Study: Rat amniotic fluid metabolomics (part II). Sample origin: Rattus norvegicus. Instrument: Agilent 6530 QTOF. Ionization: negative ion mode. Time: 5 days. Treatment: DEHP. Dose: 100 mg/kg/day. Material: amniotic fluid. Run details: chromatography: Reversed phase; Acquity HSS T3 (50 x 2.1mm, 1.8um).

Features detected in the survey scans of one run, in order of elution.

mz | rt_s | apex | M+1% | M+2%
206.940 | 47 | 3.9e3 | - | -
262.897 | 47 | 2.7e3 | - | -
266.928 | 47 | 2.4e3 | - | -
256.980 | 47 | 1.7e3 | - | -
143.032 | 47 | 1.5e3 | - | -
162.965 | 47 | 1.5e3 | - | -
260.995 | 48 | 5.0e3 | - | -
303.032 | 48 | 4.2e3 | - | -
316.954 | 48 | 3.4e3 | - | -
252.979 | 48 | 3.0e3 | - | -
285.081 | 48 | 2.2e3 | - | -
384.959 | 48 | 1.4e3 | - | -
428.969 | 48 | 1.3e3 | - | -
224.972 | 48 | 1.1e3 | - | -
328.106 | 48 | 4.2e3 | - | -
371.010 | 48 | 4.0e3 | - | -
267.070 | 48 | 3.7e3 | - | -
326.988 | 48 | 2.9e3 | - | -
331.080 | 48 | 2.2e3 | - | -
373.004 | 48 | 1.8e3 | - | -
253.092 | 48 | 1.6e3 | - | -
392.112 | 48 | 1.4e3 | - | -
170.022 | 48 | 1.3e3 | - | -
277.067 | 48 | 1.3e3 | - | -
363.104 | 48 | 1.2e3 | - | -
324.092 | 48 | 1.1e3 | - | -
251.077 | 48 | 1.1e3 | - | -
483.022 | 48 | 1.1e3 | - | -
230.959 | 48 | 1.0e3 | - | -
120.039 | 48 | 1.0e3 | - | -
333.093 | 49 | 4.9e3 | 23 | -
326.994 | 49 | 2.7e3 | - | -
425.064 | 49 | 2.2e3 | - | -
350.108 | 49 | 1.9e3 | - | -
134.043 | 49 | 1.8e3 | - | -
332.105 | 49 | 1.4e3 | - | -
238.037 | 49 | 2.8e3 | - | -
231.961 | 49 | 2.6e3 | - | -
410.021 | 49 | 2.0e3 | - | -
420.051 | 49 | 1.6e3 | - | -
